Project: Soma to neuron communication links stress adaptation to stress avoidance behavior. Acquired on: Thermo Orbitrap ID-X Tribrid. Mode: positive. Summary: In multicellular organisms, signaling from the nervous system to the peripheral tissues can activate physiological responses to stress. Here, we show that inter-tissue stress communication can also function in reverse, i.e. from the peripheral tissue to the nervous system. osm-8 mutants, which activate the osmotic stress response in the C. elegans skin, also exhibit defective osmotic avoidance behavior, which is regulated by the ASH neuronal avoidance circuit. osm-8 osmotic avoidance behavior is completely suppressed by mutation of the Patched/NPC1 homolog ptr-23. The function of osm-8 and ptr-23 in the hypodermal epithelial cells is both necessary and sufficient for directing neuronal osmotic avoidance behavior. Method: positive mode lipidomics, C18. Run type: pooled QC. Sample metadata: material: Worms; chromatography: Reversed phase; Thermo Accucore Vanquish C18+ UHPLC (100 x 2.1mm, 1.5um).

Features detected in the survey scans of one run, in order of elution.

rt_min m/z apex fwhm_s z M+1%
0.64 460.2693 6.6e6 5 1 29
0.69 272.1856 4.6e7 6 - -
0.69 346.2223 3.8e6 6 1 17
0.69 291.1296 2.8e6 5 - -
0.72 474.2848 1.9e7 9 1 29
0.72 441.3323 3.4e6 6 1 26
0.75 453.1672 2.2e7 8 1 24
0.75 258.1811 3.0e6 8 1 10
0.77 274.1760 1.7e7 6 1 12
0.77 360.2379 6.5e6 12 1 18
0.77 296.1580 5.9e6 6 - -
0.77 867.3712 5.5e6 8 1 48
0.77 338.1936 4.2e6 6 - -
0.77 284.2066 2.2e6 6 1 16
0.80 316.2117 2.3e8 6 1 16
0.80 485.3583 2.4e7 6 1 27
0.80 555.3638 3.7e6 9 1 34
0.80 362.7589 2.4e6 6 2 27
0.82 547.2801 4.0e6 5 1 38
0.82 594.3061 3.0e6 6 - -
0.82 393.2495 2.0e6 8 - -
0.85 474.2687 3.0e6 11 1 20
0.85 251.1852 2.6e6 6 1 11
0.87 460.2541 2.1e6 18 - -
0.90 342.2637 1.0e7 8 1 19
0.90 358.2586 5.6e6 11 1 25
0.90 353.2222 4.4e6 5 1 22
0.92 599.3898 2.5e7 12 1 34
0.92 384.7719 8.6e6 9 2 46
0.92 768.5364 4.8e6 9 1 48
0.92 300.1986 4.3e6 8 2 29
0.92 330.2273 2.6e6 6 - -
0.95 587.3114 6.5e6 8 1 37
0.98 619.2833 3.4e6 8 1 33
1.08 430.2432 3.0e7 9 1 21
1.08 393.2859 5.9e6 11 1 24
1.08 463.3642 2.7e6 9 1 31
1.08 376.2593 2.2e6 9 1 24
1.08 421.3169 2.1e6 9 1 33
1.15 460.2690 6.1e7 20 1 28
1.15 488.3004 3.1e6 20 1 41
1.18 415.2113 3.7e8 14 1 26
1.18 432.2378 2.1e8 14 1 25
1.18 846.4415 6.8e7 11 1 54
1.18 502.3161 1.6e7 17 1 34
1.18 458.2535 1.2e7 14 1 31
1.18 295.1174 5.2e6 15 1 23
1.18 397.2008 4.6e6 14 1 27
1.18 516.3316 4.0e6 17 1 33
1.18 260.1214 3.8e6 9 1 12
1.18 298.2011 2.7e6 6 - -
1.18 413.2171 2.4e6 8 1 30
1.18 356.2794 2.2e6 11 1 29
1.20 851.3970 1.4e7 14 1 55
1.20 437.1930 1.3e7 20 1 27
1.20 281.1381 1.0e7 14 1 17
1.20 415.2296 3.1e6 14 1 22
1.20 270.3153 2.8e6 11 1 20
1.20 415.1969 2.5e6 15 1 16
1.23 462.2760 2.7e6 21 1 14
1.23 314.3052 1.8e6 5 - -
1.26 473.2643 7.2e6 31 - -
1.31 387.1929 2.3e6 9 1 23
1.46 526.3610 2.7e6 12 2 66
1.51 556.2749 2.9e6 11 1 28
1.53 441.7877 3.7e6 12 - -
1.66 484.2539 1.4e7 9 1 28
1.69 512.2852 2.3e6 9 1 28
1.81 542.3239 1.6e7 12 1 31
1.81 882.5682 3.3e6 17 1 55
1.81 442.2894 1.9e6 29 2 31
1.84 500.2771 3.5e6 9 1 29
1.94 713.4215 6.0e6 9 1 38
1.94 518.3238 3.3e6 14 1 29
2.14 270.2427 2.5e6 12 1 16
2.17 279.1590 2.5e7 12 1 17
2.17 301.1409 1.6e7 14 1 18
2.17 288.2896 4.3e6 9 1 17
2.19 494.3240 2.2e6 9 1 26
2.22 544.3396 4.1e6 20 1 31
2.37 482.3240 5.4e6 9 1 24
2.45 478.2926 5.3e6 8 1 26
2.50 520.3395 9.9e6 11 1 29
2.65 412.3420 2.7e6 9 1 25
2.73 284.2583 7.7e6 12 1 19
2.75 583.3770 2.4e6 15 2 77
2.78 466.2926 3.8e6 8 1 24
2.85 508.3395 2.0e7 9 1 27
2.85 546.3552 3.8e6 11 1 32
3.00 466.2926 3.0e6 8 1 25
3.00 574.3193 2.3e6 18 1 40
3.00 602.3507 2.0e6 17 1 36
3.06 426.3577 3.4e6 9 1 27
3.11 496.3396 2.8e6 9 1 28
3.13 583.3769 3.3e6 8 2 65
3.21 480.3082 3.0e7 8 1 25
3.23 498.8037 2.8e6 8 2 71
3.23 996.6000 2.4e6 8 1 51
3.28 529.3991 7.7e7 8 1 27
3.28 522.3551 3.0e7 9 1 29
3.28 528.3929 4.6e6 9 - -
3.28 454.2927 4.6e6 6 1 21
3.28 551.3811 4.1e6 8 1 32
3.41 620.3919 4.0e6 14 1 36
3.44 480.3082 1.1e7 8 1 26
3.44 487.3522 5.5e6 6 1 27
3.46 508.3031 5.0e6 6 1 29
3.46 399.3103 2.7e6 11 1 28
3.49 850.5424 3.3e6 9 1 49
3.49 417.3209 1.8e6 9 1 25
3.51 510.3552 7.0e6 8 1 27
3.54 531.2740 2.9e6 8 1 39
3.54 576.3318 2.3e6 9 1 39
3.54 548.3004 2.1e6 8 1 41
3.64 468.3082 7.1e6 8 1 24
3.66 440.3732 5.6e6 6 1 27
3.66 809.5393 1.9e6 14 2 102
3.72 686.4387 3.1e6 9 1 37
3.72 662.4389 2.2e6 11 1 36
3.74 654.3316 4.2e7 8 1 38
3.74 637.3050 7.7e6 8 1 35
3.74 682.3631 5.3e6 8 1 45
3.74 724.4100 4.0e6 8 1 40
3.74 476.3580 3.9e6 8 1 28
3.74 441.3209 3.5e6 8 1 28
3.74 680.3472 3.4e6 8 1 39
3.74 504.3894 2.1e6 8 1 33
3.74 738.4256 2.1e6 8 1 39
3.74 459.3315 2.0e6 6 1 27
3.74 1290.6298 1.9e6 6 1 78
3.74 481.3133 1.8e6 8 1 31
3.79 536.3708 2.5e7 6 1 30
3.79 430.3888 5.1e6 6 1 28
3.79 724.9660 4.0e6 14 2 94
3.79 303.2317 3.2e6 8 1 24
3.82 640.3928 4.3e6 6 2 71
3.82 634.4076 3.1e6 9 1 37
3.82 1279.7786 2.0e6 6 1 75
3.89 494.3239 4.1e6 8 1 27
4.00 524.3709 3.9e6 6 1 28
4.05 326.3416 4.2e6 6 1 22
4.10 518.3685 1.2e7 8 1 30
4.10 546.3999 3.1e6 8 1 32
4.10 523.3239 2.3e6 8 1 28
4.12 482.3239 9.1e6 6 1 25
4.20 858.5272 2.4e6 11 1 53
4.25 866.5549 2.7e6 15 2 102
4.27 781.9818 3.0e6 8 2 83
4.48 466.3290 9.7e6 8 1 24
4.58 468.3446 7.4e6 6 1 25
4.60 382.3678 2.0e6 6 1 23
4.81 923.5708 2.3e6 6 2 102
4.88 413.2660 2.9e6 18 1 26
5.44 436.3419 3.8e6 58 1 30
5.46 391.2841 1.2e7 58 1 26
5.46 357.2998 2.0e6 8 1 22
5.49 838.5586 2.9e6 9 1 50
5.49 798.5065 2.5e6 9 1 50
5.49 820.5483 1.9e6 11 1 45
5.57 802.5590 1.8e6 17 1 48
5.62 371.3153 6.1e6 8 1 26
5.62 416.3732 2.2e6 8 1 24
5.72 774.5064 2.7e6 12 1 50
5.97 812.5220 8.0e6 9 1 55
5.97 816.5745 2.0e6 17 1 47
6.10 800.5217 3.6e7 9 1 51
6.10 822.5038 2.7e6 9 1 42
6.35 788.5220 3.1e6 11 1 48
6.48 776.5219 9.7e6 11 1 48
6.53 848.5190 6.5e6 15 1 52
6.53 884.5905 3.4e6 15 1 49
6.58 814.5376 2.8e6 11 1 53
6.58 826.5891 2.0e6 11 1 51
6.60 826.5375 3.0e8 11 1 53
6.66 1365.9563 2.4e6 6 1 93
6.68 540.4255 8.9e6 6 1 31
6.76 801.5519 3.4e6 9 - -
6.88 814.5374 8.4e6 9 1 55
7.01 784.4907 2.7e6 9 1 51
7.04 802.5374 1.1e8 11 1 51
7.04 860.5903 2.7e6 11 1 45
7.06 764.5218 9.0e6 9 1 49
7.06 824.5193 4.8e6 14 1 57
7.09 440.4094 1.3e7 8 1 29
7.19 790.5375 1.4e7 11 1 50
7.29 828.5531 1.4e8 11 1 53
7.29 850.5347 5.8e6 14 1 59
7.29 886.6061 3.0e6 11 1 57
7.34 397.4036 9.5e6 9 1 30
7.34 379.3932 3.2e6 9 1 29
7.39 740.5221 6.1e6 20 1 46
7.42 900.5590 2.4e6 8 1 48
7.44 752.5218 3.0e7 8 1 47
7.52 760.4907 2.3e6 8 1 49
7.62 778.5373 3.7e7 14 1 48
7.62 816.5533 6.8e6 12 1 50
7.67 828.5531 1.1e8 9 1 53
7.67 850.5347 4.3e6 12 1 55
7.67 728.5221 2.9e6 11 1 43
7.67 886.6060 2.3e6 12 1 61
7.80 786.5065 2.7e6 8 1 47
7.90 792.5535 4.0e6 9 1 47
7.92 826.5350 5.2e6 17 1 52
7.92 728.5221 4.2e6 9 1 45
7.92 862.6062 2.6e6 14 1 51
8.00 804.5530 1.7e8 14 1 51
8.03 830.5685 1.3e7 9 1 56
8.08 766.5374 1.0e8 9 1 47
8.08 716.5221 3.7e6 15 1 47
8.10 788.5196 3.5e6 9 1 47
8.18 754.5375 1.3e7 11 1 48
8.26 413.3987 6.9e6 8 1 28
8.28 780.5531 2.6e7 38 - -
8.28 782.5598 3.5e6 38 - -
8.36 790.5379 2.5e6 11 1 53
8.41 752.5219 1.8e6 12 1 47
8.43 888.6217 2.4e6 15 1 58
8.46 852.5503 4.4e6 14 1 50
8.48 830.5687 1.1e8 12 1 53
8.48 704.5221 3.8e6 11 1 38
8.56 762.5063 3.8e6 9 1 49
8.58 742.5376 1.8e7 12 1 47
8.58 568.4569 4.8e6 8 1 37
8.63 724.4909 2.6e6 8 1 51
8.66 754.5376 6.1e6 9 1 44
8.74 781.5565 1.3e7 38 - -
8.79 806.5683 4.7e7 11 1 50
8.84 792.5529 1.6e8 11 1 50
8.86 814.5347 4.4e6 14 1 51
8.89 850.6059 2.0e6 15 1 57
8.91 830.5686 1.0e7 11 - -
8.91 689.5586 3.2e6 11 1 44
8.96 730.5376 1.8e7 9 1 43
8.96 818.5687 5.7e6 14 1 53
8.96 692.5220 2.4e6 8 1 41
9.12 768.5532 2.7e7 11 1 47
9.19 756.5533 2.5e7 11 1 47
9.19 718.5378 8.0e6 11 1 45
9.22 778.5369 3.3e6 9 1 49
9.24 902.5747 3.6e6 9 1 58
9.32 730.5379 7.6e6 8 1 47
9.32 468.4409 5.0e6 8 1 31
9.34 832.5842 2.6e7 9 1 53
9.37 794.5692 5.9e6 24 1 49
9.40 768.5531 3.9e7 9 1 47
9.40 425.4352 3.2e6 8 1 35
9.42 780.5531 4.2e7 9 1 48
9.45 750.5067 2.3e6 9 1 44
9.50 806.5685 3.0e8 11 1 51
9.52 806.5299 2.8e6 11 - -
9.55 828.5507 4.5e6 20 1 54
9.57 864.6216 2.1e6 23 1 58
9.65 782.5691 4.7e7 18 1 48
9.70 744.5535 4.4e7 9 1 46
9.70 794.5688 4.1e7 11 1 48
9.70 706.5380 4.5e6 9 1 43
9.70 759.5871 2.5e6 9 1 47
9.80 804.5510 1.9e6 20 - -
9.80 820.5849 1.9e6 12 1 56
9.83 718.5379 8.0e6 11 1 44
9.90 832.5846 2.9e7 14 1 54
9.90 792.5534 6.6e6 9 1 48
9.93 770.5693 3.7e6 9 1 50
9.95 732.5538 3.6e6 9 1 44
10.06 756.5533 7.8e6 14 1 48
10.08 744.5536 3.7e7 11 1 45
10.08 738.5066 1.5e7 8 1 46
10.13 782.5690 5.4e7 11 1 49
10.16 764.5219 2.1e7 9 1 46
10.23 794.5689 7.0e7 11 1 51
10.23 816.5508 2.3e6 11 1 49
10.26 678.5090 3.8e6 9 1 54
10.28 770.5690 2.5e7 12 1 47
10.36 702.5068 3.3e6 9 1 44
10.41 808.5845 1.0e8 12 1 52
10.41 866.6377 2.8e6 12 1 60
10.43 830.5665 4.3e6 12 1 52
10.49 676.4910 2.2e6 9 1 40
10.59 770.5689 1.3e8 11 1 48
10.59 732.5535 3.1e7 14 1 44
10.59 794.5691 1.6e7 11 1 54
10.59 792.5510 3.7e6 14 1 48
10.64 738.6466 2.3e7 9 1 43
10.64 828.6221 2.1e6 14 1 52
10.71 714.5069 4.4e6 8 1 44
10.74 702.5069 2.7e6 11 1 42
10.79 740.5226 5.6e6 9 1 48
10.81 758.5691 4.8e7 11 1 47
10.81 780.5513 1.9e6 12 1 48
10.84 834.6002 1.3e7 11 1 54
10.89 752.5222 1.9e7 9 1 49
10.92 782.5693 7.0e6 8 1 49
10.97 808.5848 5.1e7 11 1 51
10.97 830.5664 2.3e6 9 1 53
10.99 586.4384 1.8e6 9 1 38
11.02 878.6376 2.3e6 15 - -
11.07 820.5844 1.5e8 11 1 52
11.07 842.5661 4.1e6 14 1 54
11.12 766.5379 3.4e6 11 1 52
11.20 818.5669 1.8e6 9 1 46
11.22 796.5849 3.8e7 12 1 50
11.25 758.5692 2.9e7 9 1 47
11.27 720.5540 3.6e6 9 1 41
11.30 752.5224 9.3e6 9 1 47
11.30 728.5228 2.9e6 12 1 46
11.32 690.5070 4.1e6 18 1 46
11.35 784.5847 1.4e8 11 1 49
11.40 746.5695 3.7e7 12 1 44
11.42 842.6379 2.1e6 15 1 51
11.45 806.5673 4.4e6 17 1 54
11.52 716.5227 3.6e6 11 1 42
11.58 758.5692 8.8e7 9 1 47
11.58 780.5513 3.5e6 11 1 46
11.58 728.5227 3.3e6 11 1 42
11.58 822.6007 2.9e6 24 1 52
11.58 816.6226 2.2e6 12 1 51
11.65 772.5847 1.2e7 9 1 49
11.65 740.5229 2.4e6 8 1 48
11.70 766.5380 3.1e6 9 1 48
11.73 796.5847 2.3e7 9 1 50
11.73 469.4979 3.2e6 8 1 39
11.75 778.5381 3.3e6 9 1 51
11.75 658.5983 2.8e6 9 1 49
11.75 770.5693 1.9e6 11 1 48
11.78 834.6005 9.0e6 9 1 55
11.80 613.5401 1.2e7 9 1 44
11.80 630.5669 2.8e6 9 1 39
11.83 753.6129 1.4e8 11 1 43
11.83 808.5846 2.6e7 11 1 51
11.85 752.6068 8.5e6 9 - -
11.85 775.5949 3.5e6 12 1 41
11.88 754.5381 3.1e6 11 1 52
11.88 811.6662 1.9e6 14 1 55
12.01 810.6004 5.6e7 11 1 51
12.01 716.5223 7.2e6 9 1 45
12.01 678.5067 2.0e6 9 1 38
12.01 832.5823 1.9e6 12 1 48
12.06 822.6000 3.2e7 11 1 52
12.08 742.5379 1.4e7 9 1 45
12.11 704.5225 3.7e6 17 1 43
12.13 734.5694 7.5e6 11 1 44
12.21 796.5858 2.4e6 11 1 54
12.26 746.5693 1.3e7 9 1 45
12.31 716.5225 5.5e6 9 1 44
12.36 772.5846 1.8e8 11 1 47
12.39 794.5666 4.8e6 17 1 48
12.41 630.5667 3.8e6 9 1 38
12.41 830.6379 3.0e6 20 1 52
12.46 836.6160 2.2e6 11 1 58
12.49 754.5382 3.1e6 9 1 48
12.59 766.5380 2.4e7 9 1 48
12.61 806.6057 2.3e6 9 1 51
12.69 822.6006 2.9e7 9 1 52
12.69 742.5384 2.2e6 9 1 47
12.77 768.5540 3.4e6 9 1 51
12.79 836.6161 2.4e6 11 1 54
12.79 780.5535 1.9e6 9 1 55
12.82 758.5694 3.0e6 11 1 46
12.87 730.5381 9.5e6 11 1 45
12.87 810.6005 7.1e6 11 1 52
12.89 692.5226 2.1e6 11 1 43
12.94 792.5903 2.4e6 9 1 50
13.02 820.5825 2.5e6 9 1 49
13.02 856.6534 2.2e6 8 1 59
13.05 798.6004 5.4e7 9 1 50
13.05 704.5225 5.8e6 9 1 42
13.10 760.5846 3.1e7 15 1 47
13.12 730.5380 9.8e6 11 1 48
13.17 786.6002 1.3e8 14 1 48
13.20 808.5821 4.2e6 20 1 47
13.25 844.6533 2.9e6 17 1 55
13.32 742.5382 3.1e6 9 1 48
13.45 794.6057 4.5e6 11 1 52
13.45 780.5538 2.4e6 9 1 49
13.50 610.1842 1.9e6 9 1 52
13.53 810.6007 4.2e6 9 1 51
13.58 756.5537 3.0e6 9 1 45
13.60 848.6161 3.2e6 9 1 52
13.63 760.5848 6.7e6 11 1 47
13.63 768.5536 4.1e6 11 1 48
13.63 772.5849 3.7e6 9 1 46
13.65 812.6158 2.2e7 9 1 52
13.68 644.5248 2.4e6 9 1 43
13.73 824.6160 3.2e7 11 1 51
13.73 846.5977 1.9e6 9 1 53
13.81 750.5427 1.6e7 9 1 47
13.83 756.5535 3.7e6 9 1 44
13.91 718.5378 1.0e7 14 1 44
13.91 748.5846 5.5e6 9 1 47
13.93 744.5535 2.1e7 9 1 47
13.96 774.6002 3.5e7 11 1 47
13.96 832.6535 1.9e6 9 1 50
14.06 844.6531 2.7e6 8 1 48
14.08 786.6000 6.5e7 11 1 49
14.08 808.5819 2.9e6 9 1 50
14.16 1449.0467 2.9e6 8 1 96
14.19 708.5114 4.0e7 12 1 49
14.19 1427.0199 5.8e6 9 1 105
14.19 685.4350 4.4e6 12 1 44
14.19 726.5427 3.3e6 8 1 40
